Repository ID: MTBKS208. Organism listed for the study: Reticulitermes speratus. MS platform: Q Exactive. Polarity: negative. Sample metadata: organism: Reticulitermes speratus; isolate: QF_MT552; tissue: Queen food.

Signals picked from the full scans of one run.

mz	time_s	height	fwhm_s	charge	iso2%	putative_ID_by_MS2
557.8345	1364	2.6e5	12	-	-
403.3064	1367	9.8e6	12	1	3
231.9312	1367	1.1e6	8	-	-
348.8594	1367	4.7e5	12	-	-
498.2298	1367	2.5e5	18	1	20
507.7986	1367	2.1e5	16	-	-
232.9310	1367	1.2e5	10	-	-
256.9551	1381	2.8e5	626	-	-
511.7927	1395	1.0e5	18	-	-
365.8843	1397	1.1e5	169	-	-
660.7106	1399	1.3e5	18	1	-
511.7928	1429	4.6e5	8	1	-
348.8595	1429	3.7e5	8	-	-
500.7852	1429	2.9e5	10	1	38
660.7107	1429	2.8e5	14	-	-
469.7815	1429	2.7e5	12	-	-
656.7163	1429	2.5e5	17	-	-
362.8758	1429	1.9e5	22	1	8
529.8026	1429	1.5e5	14	-	-
507.7985	1429	1.5e5	8	1	60
390.8709	1429	1.3e5	20	1	-
539.7881	1429	1.1e5	10	-	-
341.0493	1437	1.1e5	176	-	-
511.7927	1443	6.7e5	8	1	-
500.7851	1443	6.3e5	12	-	-
469.7816	1443	5.7e5	6	-	-
352.8540	1443	5.6e5	14	1	-
348.8595	1443	3.5e5	8	-	-
539.7883	1443	1.6e5	12	-	-
509.7977	1443	1.3e5	12	-	-
366.9059	1443	1.1e5	14	-	-
383.3535	1447	4.5e5	10	1	3
656.7165	1457	2.9e5	15	-	-
511.7927	1457	2.8e5	13	-	-
500.7853	1457	2.1e5	11	-	-
465.7873	1457	1.1e5	9	-	-
507.7986	1457	1.0e5	9	-	-
348.8595	1461	2.7e5	11	-	-
469.7816	1461	2.2e5	9	-	-
390.8710	1461	1.0e5	13	1	-
511.7927	1475	1.7e6	8	1	-
469.7816	1475	1.4e6	12	-	-
500.7852	1475	1.1e6	8	-	-
352.8539	1475	6.2e5	8	-	-
656.7164	1475	2.6e5	8	-	-
509.7980	1475	2.5e5	10	-	-
507.7984	1475	2.4e5	10	-	-
496.7905	1475	1.7e5	15	-	-
352.8540	1488	5.7e5	7	-	-
511.7927	1488	4.5e5	7	-	-
348.8595	1488	4.2e5	7	-	-
469.7816	1488	3.8e5	7	-	-
500.7853	1488	3.5e5	7	-	-
509.7974	1488	1.1e5	11	-	-
366.9059	1488	1.1e5	7	-	-
469.7819	1500	1.3e5	15	-	-
348.8596	1507	1.5e5	8	-	-
511.7930	1507	1.2e5	8	-	-
500.7852	1507	1.0e5	13	-	-
469.7816	1539	2.5e5	12	-	-
511.7929	1539	2.1e5	12	1	-
239.9028	1559	1.4e5	524	-	-
231.9313	1595	6.6e5	9	-	-
511.7927	1595	6.5e5	9	-	-
469.7816	1595	5.5e5	9	-	-
352.8540	1595	4.3e5	9	-	-
500.7850	1595	3.6e5	12	-	-
348.8594	1595	3.2e5	9	-	-
539.7878	1595	3.0e5	9	-	-
509.7974	1595	1.2e5	10	-	-
390.8711	1595	1.1e5	9	-	-
307.8562	1595	1.1e5	9	-	-
338.8590	1595	1.1e5	10	-	-
530.2556	1598	1.3e5	12	1	-
431.3383	1598	1.2e5	10	1	-
411.3849	1648	4.2e5	11	1	-
500.7852	1670	1.1e5	13	-	-
469.7811	1713	4.0e6	12	-	-
500.7848	1713	3.8e6	10	-	-
249.9779	1713	2.9e6	10	1	1
352.8537	1713	2.6e6	8	1	-
235.9257	1713	2.5e6	10	1	2
511.7925	1713	2.5e6	10	1	-
348.8595	1713	1.2e6	8	-	-
231.9313	1713	1.1e6	10	-	-
539.7878	1713	9.0e5	10	-	-
507.7981	1713	8.9e5	10	-	-
465.7872	1713	8.0e5	10	-	-
390.8707	1713	7.1e5	8	1	-
366.9058	1713	5.7e5	8	1	-
509.7975	1713	5.3e5	8	-	-
362.8757	1713	4.8e5	8	1	-
525.8087	1713	4.0e5	14	-	-
350.8583	1713	3.3e5	8	-	-
233.9303	1713	1.9e5	8	-	-
247.9826	1713	1.8e5	10	-	-
309.8565	1713	1.6e5	12	-	-
346.8644	1713	1.5e5	6	-	-
379.8627	1713	1.3e5	8	-	-
232.9311	1713	1.1e5	12	-	-
553.8400	1717	4.3e5	8	-	-
306.8592	1717	1.5e5	10	-	-
351.8681	1717	1.0e5	8	-	-
451.2925	1728	1.2e5	40	1	-
249.9779	1781	2.3e6	7	1	2
235.9257	1781	2.1e6	7	1	2
352.8538	1781	1.1e6	5	1	-
469.7815	1781	1.1e6	5	-	-
231.9313	1781	8.7e5	7	-	-
348.8595	1781	6.7e5	5	-	-
557.8343	1781	5.0e5	9	-	-
529.8030	1781	4.2e5	9	-	-
366.9058	1781	2.5e5	7	1	-
350.8583	1781	1.5e5	5	-	-
247.9827	1781	1.3e5	7	-	-
285.9087	1781	1.3e5	136	1	-
309.8566	1781	1.3e5	7	-	-
233.9303	1781	1.3e5	7	-	-
500.7852	1782	1.5e6	10	1	37
511.7927	1782	8.9e5	8	1	-
539.7880	1782	6.0e5	10	-	-
465.7872	1782	3.2e5	11	-	-
553.8400	1782	2.6e5	11	-	-
467.7864	1782	2.2e5	9	-	-
362.8759	1782	2.1e5	9	1	-
507.7984	1782	2.1e5	8	-	-
390.8707	1782	2.0e5	8	1	-
509.7976	1782	1.8e5	10	-	-
525.8088	1782	1.5e5	10	-	-
498.7877	1785	3.4e5	10	-	-
500.7854	1797	1.5e5	12	-	-
511.7930	1816	1.6e5	6	1	-
511.7928	1841	3.2e5	8	-	-
348.8595	1841	1.4e5	8	-	-
539.7879	1841	1.1e5	12	-	-
511.7927	1854	9.9e5	8	-	-
539.7879	1854	7.2e5	8	-	-
507.7984	1854	2.3e5	10	-	-
348.8596	1854	1.9e5	8	-	-
511.7928	1882	1.9e5	8	-	-
539.7879	1882	1.3e5	9	-	-
500.7851	1895	2.2e6	22	-	-
469.7815	1895	1.5e6	15	-	-
511.7927	1895	8.8e5	8	1	-
539.7879	1895	7.2e5	10	-	-
352.8540	1895	6.5e5	8	1	-
465.7874	1895	3.4e5	19	-	-
507.7978	1895	1.7e5	8	-	-
366.9060	1895	1.4e5	8	-	-
348.8594	1895	1.3e5	8	-	-
511.7927	1908	1.9e5	8	-	-
539.7879	1908	1.5e5	8	-	-
383.3535	1912	1.2e5	12	1	-
511.7926	1924	7.8e5	8	-	-
352.8539	1924	7.2e5	8	-	-
366.9058	1924	1.9e5	8	-	-
348.8594	1924	1.8e5	8	-	-
390.8710	1924	1.1e5	8	1	-
350.8582	1924	1.1e5	8	-	-
738.5093	1942	1.2e5	9	1	-
776.5463	1944	2.3e5	12	1	13
511.7928	1946	6.8e5	6	-	-
352.8539	1946	2.2e5	8	-	-
507.7987	1946	1.3e5	6	-	-
688.4936	1956	2.7e5	9	1	10
643.5200	1961	1.3e5	11	1	-
861.5514	1963	1.1e5	7	1	-
688.4937	1978	5.7e5	10	1	9
802.5620	1986	4.9e5	11	1	12
790.5618	1987	1.3e5	12	1	-
511.7929	1991	1.6e5	8	-	-
539.7883	1991	1.0e5	8	-	-
500.7851	1999	4.0e6	12	-	-
511.7926	1999	3.6e6	6	1	-
539.7878	1999	2.7e6	6	-	-
231.9312	1999	8.8e5	8	-	-
352.8540	1999	6.7e5	8	-	-
525.8086	1999	4.3e5	12	-	-
348.8597	1999	4.0e5	8	-	-
507.7985	1999	3.7e5	6	-	-
390.8710	1999	3.0e5	8	-	-
362.8755	1999	1.9e5	10	-	-
366.9052	1999	1.9e5	8	-	-
232.9311	1999	1.5e5	8	-	-
250.9816	1999	1.1e5	8	-	-
828.5777	2006	1.0e6	12	1	14
714.5095	2019	2.1e5	14	1	10
702.5096	2025	1.2e5	16	1	12
740.5249	2040	2.1e6	10	1	12	PE 36:3, C41H76NO8P [M-H]-
511.7927	2051	2.3e6	8	-	-
539.7880	2051	1.9e6	8	-	-
352.8537	2051	5.2e5	8	-	-
507.7987	2051	2.2e5	13	-	-
348.8593	2051	1.8e5	8	-	-
366.9062	2051	1.3e5	8	-	-
804.5778	2059	1.0e5	12	1	13
821.5675	2078	1.2e5	14	-	-
804.5774	2080	1.7e6	14	1	13
511.7927	2080	6.5e5	8	-	-
352.8539	2080	4.5e5	8	-	-
